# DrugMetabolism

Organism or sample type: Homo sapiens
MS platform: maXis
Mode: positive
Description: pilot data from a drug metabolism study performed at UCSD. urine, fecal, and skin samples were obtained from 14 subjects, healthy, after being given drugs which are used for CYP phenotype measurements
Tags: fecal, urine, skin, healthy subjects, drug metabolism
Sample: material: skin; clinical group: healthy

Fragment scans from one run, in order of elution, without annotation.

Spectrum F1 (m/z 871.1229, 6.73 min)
{"peaks": [[79.059, 20], [99.077, 21], [117.087, 26], [157.099, 15], [175.128, 16], [186.122, 32], [215.144, 18], [233.173, 12], [273.187, 42], [310.191, 11], [331.231, 16], [360.249, 18], [369.265, 11], [387.246, 14], [389.265, 14], [429.289, 19], [447.294, 17], [476.324, 11], [505.331, 16], [563.379, 22], [621.427, 17], [622.414, 16], [679.461, 24], [735.487, 11], [737.499, 17], [795.560, 12], [796.536, 10], [853.584, 15], [862.611, 12], [867.584, 11], [868.425, 11], [868.651, 13], [871.125, 100]]}

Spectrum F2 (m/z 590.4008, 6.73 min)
{"peaks": [[99.076, 8], [155.074, 13], [175.087, 6], [186.122, 6], [213.877, 6], [215.143, 10], [232.109, 12], [233.180, 6], [244.163, 12], [249.047, 8], [251.067, 6], [261.132, 15], [261.222, 7], [266.840, 7], [290.157, 18], [302.207, 7], [309.332, 9], [313.254, 7], [328.181, 7], [411.347, 7], [414.229, 6], [489.347, 6], [495.237, 8], [505.339, 10], [505.375, 8], [545.576, 7], [586.853, 17], [587.065, 7], [587.457, 18], [587.856, 7], [590.398, 100]]}

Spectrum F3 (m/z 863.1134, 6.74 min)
{"peaks": [[81.025, 15], [99.075, 25], [101.091, 42], [115.072, 24], [117.087, 77], [157.101, 21], [157.119, 42], [159.136, 19], [175.130, 56], [186.122, 89], [206.139, 15], [214.133, 16], [215.143, 88], [233.173, 58], [235.161, 22], [244.166, 93], [273.186, 100], [302.208, 67], [302.710, 16], [331.225, 38], [360.249, 32], [389.251, 44], [418.289, 17], [447.297, 31], [505.337, 35], [563.374, 31], [619.408, 15], [621.422, 32], [679.461, 42], [737.503, 39], [738.501, 16], [795.540, 28], [796.542, 17], [853.579, 30], [859.081, 54], [859.579, 21]]}

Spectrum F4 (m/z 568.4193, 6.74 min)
{"peaks": [[86.049, 9], [87.039, 23], [93.068, 9], [97.054, 8], [99.077, 26], [101.092, 19], [108.081, 100], [115.071, 20], [117.087, 97], [125.019, 8], [137.104, 66], [157.118, 27], [166.122, 73], [175.129, 91], [204.149, 8], [205.105, 8], [233.176, 30], [251.172, 9], [292.214, 8], [295.017, 8], [299.304, 27], [313.260, 8], [327.333, 11], [411.358, 50], [412.343, 12], [412.361, 11], [421.231, 9], [425.301, 21], [483.349, 10], [484.357, 10], [519.844, 8], [521.393, 10], [523.981, 9], [565.582, 9], [565.651, 11], [566.567, 15]]}

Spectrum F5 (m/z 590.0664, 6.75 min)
{"peaks": [[117.092, 7], [155.077, 4], [156.074, 5], [163.073, 7], [193.773, 14], [194.105, 12], [203.087, 5], [204.160, 5], [205.093, 12], [209.031, 5], [233.132, 4], [273.177, 4], [320.675, 6], [325.023, 4], [328.177, 6], [360.203, 4], [367.147, 5], [389.257, 5], [393.965, 4], [423.182, 4], [428.730, 4], [447.283, 5], [470.191, 4], [472.289, 5], [481.227, 5], [501.773, 5], [513.921, 4], [588.479, 5], [590.063, 100]]}

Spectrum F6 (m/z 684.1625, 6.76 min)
{"peaks": [[79.061, 8], [87.038, 28], [100.079, 7], [108.081, 56], [115.073, 22], [117.087, 100], [133.073, 8], [137.098, 11], [157.118, 15], [159.136, 12], [166.125, 30], [175.130, 65], [176.136, 16], [177.133, 10], [200.129, 10], [233.175, 53], [234.172, 12], [291.216, 18], [292.216, 10], [337.103, 14], [365.135, 36], [366.138, 19], [367.134, 13], [367.277, 9], [369.212, 8], [429.291, 7], [592.410, 7], [641.477, 8], [663.548, 7], [668.490, 7], [678.654, 7], [680.556, 12], [681.473, 15], [681.565, 24], [682.536, 7], [682.577, 24]]}

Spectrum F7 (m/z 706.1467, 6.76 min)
{"peaks": [[108.080, 5], [117.090, 10], [137.107, 5], [155.075, 5], [175.132, 8], [179.068, 4], [195.147, 7], [207.783, 4], [232.110, 9], [261.137, 6], [283.264, 12], [291.218, 4], [313.194, 4], [325.216, 4], [337.102, 5], [365.133, 100], [366.137, 22], [385.216, 4], [389.246, 4], [412.793, 5], [447.308, 4], [496.829, 4], [501.803, 4], [504.314, 4], [545.365, 4], [574.387, 5], [679.481, 12], [687.489, 6], [702.551, 4], [704.179, 4], [706.148, 64]]}

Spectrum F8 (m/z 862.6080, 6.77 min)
{"peaks": [[87.039, 15], [99.076, 30], [101.092, 29], [115.072, 26], [117.087, 47], [157.101, 27], [157.120, 24], [159.137, 18], [175.131, 54], [186.120, 58], [206.139, 20], [215.143, 65], [233.175, 45], [235.162, 15], [244.165, 85], [273.186, 100], [291.216, 15], [302.207, 68], [331.227, 31], [331.727, 22], [360.249, 30], [389.255, 42], [418.288, 22], [447.295, 32], [476.338, 17], [505.339, 39], [563.377, 37], [621.419, 44], [679.462, 27], [680.467, 20], [737.503, 47], [795.543, 36], [853.584, 25], [858.571, 23], [859.076, 43], [859.584, 18]]}

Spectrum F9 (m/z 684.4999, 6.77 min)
{"peaks": [[99.076, 10], [101.092, 10], [108.082, 35], [113.089, 6], [115.073, 17], [117.087, 100], [137.102, 20], [157.123, 8], [158.125, 7], [166.132, 12], [167.126, 8], [175.130, 85], [195.148, 23], [204.155, 17], [229.231, 7], [233.174, 25], [234.173, 12], [243.178, 14], [268.279, 8], [291.220, 8], [307.230, 6], [319.083, 6], [337.101, 10], [340.108, 6], [365.136, 15], [366.138, 15], [367.140, 34], [372.358, 6], [425.320, 13], [483.344, 9], [549.494, 8], [641.421, 6], [681.424, 11], [681.474, 9], [681.575, 18], [682.554, 26]]}

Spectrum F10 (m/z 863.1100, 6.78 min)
{"peaks": [[81.024, 17], [99.076, 35], [101.092, 35], [115.072, 15], [117.088, 62], [157.102, 14], [157.120, 35], [175.133, 63], [186.123, 73], [206.138, 18], [215.144, 56], [233.175, 31], [235.160, 17], [244.165, 100], [264.183, 20], [273.188, 83], [291.216, 14], [302.209, 72], [302.706, 31], [331.231, 39], [331.730, 20], [360.250, 24], [389.262, 34], [447.297, 30], [505.334, 34], [506.348, 17], [563.381, 34], [621.423, 23], [679.456, 36], [680.462, 14], [737.503, 39], [795.540, 35], [796.542, 18], [853.591, 20], [859.074, 14], [859.579, 15]]}

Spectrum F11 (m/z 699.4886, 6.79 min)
{"peaks": [[81.024, 53], [99.077, 73], [115.070, 51], [117.087, 84], [157.103, 37], [193.147, 31], [196.136, 42], [197.117, 36], [233.169, 43], [247.829, 40], [251.190, 54], [267.176, 100], [273.171, 37], [313.195, 50], [313.696, 32], [337.098, 35], [359.188, 35], [360.248, 32], [379.236, 33], [409.262, 32], [438.285, 73], [447.292, 54], [467.305, 36], [495.358, 33], [506.343, 34], [525.367, 84], [575.389, 35], [583.396, 62], [612.440, 33], [661.974, 31], [677.445, 45], [679.476, 31], [680.457, 70], [697.455, 39], [697.540, 34], [697.655, 36]]}

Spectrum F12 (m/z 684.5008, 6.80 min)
{"peaks": [[87.038, 12], [99.074, 8], [101.090, 16], [108.081, 19], [115.073, 57], [117.029, 8], [117.089, 100], [118.093, 10], [133.086, 12], [135.098, 13], [137.103, 56], [138.109, 7], [157.092, 9], [157.120, 16], [166.124, 61], [175.129, 87], [176.131, 24], [195.151, 17], [204.153, 13], [233.175, 63], [273.243, 8], [291.217, 46], [309.270, 7], [310.229, 7], [337.105, 9], [338.105, 8], [339.111, 9], [349.260, 11], [366.137, 31], [367.144, 25], [407.300, 20], [425.306, 8], [680.556, 9], [681.409, 7], [681.566, 27], [682.563, 11]]}

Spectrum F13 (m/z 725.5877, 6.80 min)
{"peaks": [[180.975, 5], [222.124, 4], [233.223, 5], [233.256, 6], [255.003, 5], [255.119, 4], [265.043, 5], [283.262, 7], [327.191, 5], [357.132, 4], [365.148, 12], [400.270, 5], [495.268, 18], [551.329, 17], [572.400, 6], [573.102, 4], [573.228, 5], [574.358, 4], [589.366, 4], [607.398, 12], [608.394, 9], [655.353, 4], [663.450, 31], [664.441, 13], [664.481, 11], [664.534, 5], [665.456, 4], [685.427, 11], [686.226, 4], [686.454, 6], [699.004, 5], [721.550, 6], [722.565, 13], [723.473, 18], [723.575, 53], [725.593, 100]]}

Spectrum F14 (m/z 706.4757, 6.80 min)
{"peaks": [[99.075, 7], [114.050, 4], [117.085, 11], [175.134, 11], [215.148, 9], [233.177, 12], [235.167, 4], [247.825, 5], [253.042, 5], [265.154, 5], [281.026, 5], [283.265, 19], [325.229, 6], [328.180, 5], [357.204, 6], [365.136, 98], [366.136, 20], [400.242, 5], [447.305, 5], [467.318, 4], [489.343, 4], [502.311, 6], [525.367, 5], [563.506, 5], [583.390, 5], [621.386, 4], [623.438, 4], [679.476, 5], [691.106, 4], [703.538, 5], [704.502, 6], [706.483, 100]]}

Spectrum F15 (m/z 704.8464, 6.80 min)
{"peaks": [[79.059, 4], [99.077, 7], [115.114, 4], [117.083, 8], [118.092, 4], [157.116, 5], [166.124, 4], [175.131, 11], [193.787, 6], [195.014, 6], [212.797, 7], [233.126, 4], [233.177, 9], [247.837, 4], [262.139, 4], [267.170, 4], [271.295, 6], [283.261, 18], [284.268, 7], [289.204, 5], [306.209, 6], [329.169, 5], [365.136, 100], [366.141, 19], [380.751, 4], [386.720, 4], [415.242, 9], [444.258, 5], [473.266, 6], [521.001, 4], [525.328, 4], [632.448, 5], [661.905, 5], [687.461, 5], [702.471, 5], [702.554, 4]]}

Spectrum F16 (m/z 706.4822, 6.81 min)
{"peaks": [[99.075, 4], [117.087, 12], [157.101, 5], [175.130, 11], [193.771, 3], [207.787, 5], [213.118, 5], [224.157, 4], [233.183, 4], [261.132, 4], [273.183, 4], [283.263, 15], [305.866, 4], [323.093, 4], [337.103, 5], [348.189, 5], [349.267, 3], [365.138, 85], [366.136, 27], [379.240, 3], [380.252, 5], [415.737, 4], [438.283, 5], [477.380, 4], [525.361, 3], [560.346, 4], [703.485, 3], [704.497, 7], [704.844, 5], [706.484, 100]]}

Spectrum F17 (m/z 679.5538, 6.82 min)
{"peaks": [[79.058, 2], [99.076, 4], [101.076, 2], [108.081, 2], [117.087, 7], [118.089, 2], [157.120, 3], [173.152, 6], [175.131, 15], [186.932, 2], [197.222, 3], [204.149, 2], [225.170, 3], [233.173, 3], [251.026, 2], [282.008, 2], [335.214, 2], [337.105, 56], [338.108, 19], [339.094, 2], [349.260, 5], [365.135, 100], [366.132, 18], [367.142, 3], [367.169, 3], [377.270, 2], [382.406, 3], [505.360, 2], [523.423, 2], [622.013, 2], [663.459, 2], [677.468, 2], [677.545, 6], [679.549, 28]]}

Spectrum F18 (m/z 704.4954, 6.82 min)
{"peaks": [[115.071, 6], [117.088, 19], [133.086, 5], [155.078, 6], [157.097, 5], [157.122, 7], [172.069, 6], [175.131, 14], [186.126, 5], [191.022, 7], [194.105, 7], [206.144, 5], [211.099, 5], [233.141, 5], [233.180, 8], [248.165, 6], [267.173, 5], [283.262, 11], [310.852, 5], [313.198, 7], [329.685, 5], [365.136, 100], [366.144, 11], [367.148, 6], [386.209, 5], [413.787, 5], [483.358, 5], [524.342, 8], [701.563, 12], [702.482, 6], [702.560, 7], [702.603, 8]]}

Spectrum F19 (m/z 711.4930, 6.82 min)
{"peaks": [[99.073, 12], [108.084, 14], [117.091, 7], [137.103, 9], [149.042, 8], [157.115, 7], [159.135, 7], [175.130, 17], [177.114, 9], [195.146, 21], [204.157, 7], [227.197, 18], [233.172, 18], [241.141, 7], [251.079, 11], [320.675, 8], [321.229, 8], [323.170, 7], [324.261, 9], [337.093, 7], [359.204, 7], [365.133, 62], [366.145, 33], [367.144, 18], [401.283, 19], [425.188, 9], [447.293, 12], [469.950, 7], [505.332, 9], [514.298, 10], [519.016, 9], [655.354, 8], [706.526, 9], [707.827, 13], [709.469, 100], [709.556, 18]]}

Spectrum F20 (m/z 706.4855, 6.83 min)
{"peaks": [[87.040, 4], [99.076, 8], [115.108, 5], [116.075, 5], [117.084, 8], [175.132, 11], [177.112, 5], [195.148, 7], [227.199, 6], [232.113, 10], [233.176, 8], [252.824, 5], [267.180, 7], [283.264, 18], [284.272, 6], [291.147, 5], [302.207, 6], [311.868, 4], [331.236, 5], [349.253, 6], [365.135, 93], [366.138, 20], [391.285, 4], [447.311, 5], [459.302, 5], [496.830, 5], [679.457, 5], [698.819, 5], [703.416, 5], [704.490, 7], [706.482, 100]]}

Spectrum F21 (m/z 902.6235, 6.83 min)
{"peaks": [[97.061, 5], [101.090, 5], [117.091, 7], [169.029, 5], [175.134, 5], [185.984, 5], [214.138, 6], [217.122, 5], [230.145, 5], [255.160, 5], [264.179, 5], [273.194, 6], [290.153, 5], [311.304, 6], [337.233, 7], [409.762, 5], [415.336, 7], [475.210, 6], [545.332, 6], [563.372, 9], [729.609, 5], [735.484, 5], [795.534, 7], [796.595, 5], [852.400, 5], [860.037, 5], [892.146, 5], [893.658, 5], [893.791, 5], [895.781, 5], [899.645, 7], [900.164, 7], [900.291, 7], [900.634, 11], [901.090, 8], [902.620, 100]]}

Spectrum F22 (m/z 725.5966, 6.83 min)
{"peaks": [[84.085, 3], [115.071, 4], [137.096, 4], [166.120, 4], [233.076, 3], [290.159, 4], [294.284, 4], [298.133, 3], [326.267, 3], [337.102, 4], [365.135, 4], [371.272, 3], [375.241, 6], [378.196, 4], [389.230, 3], [412.164, 3], [415.326, 4], [456.257, 4], [469.377, 5], [495.259, 10], [551.326, 11], [552.343, 10], [571.347, 5], [578.320, 3], [607.385, 13], [608.397, 8], [647.412, 3], [663.451, 29], [664.457, 10], [665.457, 3], [685.410, 5], [687.452, 3], [721.362, 5], [723.479, 12], [723.580, 45], [725.594, 100]]}

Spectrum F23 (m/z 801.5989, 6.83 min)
{"peaks": [[101.092, 14], [108.079, 8], [123.077, 6], [158.979, 6], [160.983, 5], [174.120, 8], [175.127, 8], [178.996, 7], [231.178, 8], [233.114, 7], [233.178, 7], [237.110, 6], [242.169, 7], [262.200, 11], [303.201, 9], [323.252, 10], [347.048, 6], [367.106, 8], [397.377, 7], [401.275, 8], [419.222, 6], [445.326, 12], [459.676, 10], [467.335, 7], [490.343, 10], [507.262, 7], [613.737, 7], [669.119, 6], [722.575, 7], [797.522, 43], [797.623, 6], [797.659, 8], [798.507, 31], [798.665, 6], [799.517, 15], [801.606, 100]]}

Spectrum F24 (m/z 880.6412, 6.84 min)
{"peaks": [[101.092, 33], [115.072, 93], [117.087, 34], [137.101, 29], [157.117, 37], [159.135, 25], [166.121, 28], [174.125, 20], [175.131, 100], [195.150, 22], [204.151, 60], [215.162, 13], [217.104, 36], [233.172, 96], [262.197, 32], [274.172, 11], [281.130, 12], [291.217, 55], [292.220, 37], [292.726, 11], [320.739, 14], [349.260, 48], [367.266, 19], [400.962, 11], [407.288, 19], [465.362, 12], [483.350, 13], [541.393, 13], [561.940, 11], [599.436, 23], [623.411, 14], [657.482, 13], [715.518, 14], [871.611, 12], [877.629, 12], [878.133, 16]]}

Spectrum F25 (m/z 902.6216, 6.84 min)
{"peaks": [[87.036, 3], [117.089, 3], [121.101, 4], [133.081, 3], [185.133, 5], [206.140, 4], [273.195, 5], [277.074, 3], [290.155, 5], [290.912, 3], [291.220, 3], [296.187, 4], [305.870, 4], [315.015, 3], [349.257, 4], [375.100, 3], [396.213, 3], [399.948, 5], [407.306, 3], [647.388, 3], [733.486, 4], [737.473, 5], [831.012, 4], [836.932, 4], [853.596, 6], [891.642, 3], [893.385, 4], [899.085, 3], [899.132, 5], [899.468, 5], [899.600, 7], [899.646, 9], [900.137, 14], [900.577, 5], [900.639, 14], [902.620, 100]]}

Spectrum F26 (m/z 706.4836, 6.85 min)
{"peaks": [[87.038, 4], [99.078, 8], [117.087, 9], [166.124, 4], [173.145, 5], [175.132, 13], [185.141, 4], [232.110, 7], [233.171, 17], [251.824, 4], [283.263, 21], [284.266, 5], [305.834, 5], [357.198, 4], [361.217, 5], [365.137, 100], [366.134, 16], [367.901, 4], [389.257, 11], [409.776, 4], [423.197, 6], [467.303, 5], [480.345, 4], [564.381, 5], [582.880, 5], [613.438, 5], [640.400, 4], [662.599, 4], [673.471, 4], [685.478, 5], [687.495, 6], [703.548, 5], [704.495, 5], [706.487, 83]]}

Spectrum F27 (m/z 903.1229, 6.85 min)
{"peaks": [[87.035, 2], [99.077, 2], [101.097, 2], [116.081, 2], [117.087, 2], [157.122, 2], [186.123, 2], [215.145, 2], [273.196, 2], [273.700, 2], [290.149, 2], [313.203, 3], [320.177, 2], [339.154, 2], [358.076, 2], [360.242, 3], [389.254, 2], [588.352, 2], [591.375, 2], [621.420, 2], [664.428, 2], [680.458, 2], [737.494, 3], [808.204, 2], [892.137, 3], [894.762, 2], [895.178, 2], [899.580, 4], [899.651, 7], [899.735, 3], [899.830, 2], [900.142, 16], [900.628, 10], [901.147, 5], [901.613, 57], [903.124, 100]]}

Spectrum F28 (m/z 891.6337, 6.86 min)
{"peaks": [[81.028, 21], [101.091, 22], [117.088, 19], [158.123, 18], [175.129, 61], [186.121, 21], [214.136, 17], [215.152, 39], [233.172, 40], [244.161, 18], [264.186, 30], [273.187, 46], [301.201, 25], [302.207, 37], [302.701, 17], [330.219, 20], [331.226, 21], [331.736, 24], [355.070, 33], [359.031, 24], [387.241, 24], [429.084, 22], [445.118, 17], [503.109, 25], [503.311, 22], [505.338, 59], [561.352, 28], [563.369, 33], [679.462, 31], [737.499, 56], [795.549, 32], [796.544, 22], [887.589, 76], [888.106, 100], [888.598, 70], [889.113, 21]]}

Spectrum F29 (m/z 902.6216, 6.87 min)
{"peaks": [[81.027, 1], [115.067, 2], [117.085, 3], [147.074, 1], [175.137, 2], [185.113, 2], [223.163, 1], [233.172, 2], [271.198, 1], [273.186, 2], [279.157, 1], [282.201, 1], [302.215, 1], [331.230, 1], [447.316, 2], [493.328, 1], [503.313, 2], [563.375, 2], [679.420, 1], [737.500, 1], [738.519, 3], [774.482, 1], [795.574, 1], [853.585, 2], [860.978, 1], [892.644, 3], [899.141, 2], [899.451, 1], [899.639, 4], [899.944, 1], [900.146, 7], [900.292, 2], [900.379, 1], [900.651, 6], [900.832, 2], [902.620, 100]]}

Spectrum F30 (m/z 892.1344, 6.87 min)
{"peaks": [[99.075, 35], [115.071, 31], [117.085, 64], [157.119, 39], [175.127, 56], [177.123, 17], [185.114, 37], [186.121, 23], [215.146, 55], [235.162, 29], [244.163, 35], [272.180, 34], [273.190, 62], [302.211, 20], [329.202, 18], [331.231, 42], [360.247, 33], [389.252, 37], [446.277, 19], [447.285, 45], [505.330, 29], [563.378, 40], [621.415, 28], [677.437, 18], [679.456, 52], [680.456, 19], [737.499, 42], [738.526, 17], [793.537, 20], [795.548, 36], [853.585, 34], [865.101, 21], [887.606, 21], [888.107, 100], [888.598, 65], [889.107, 22]]}
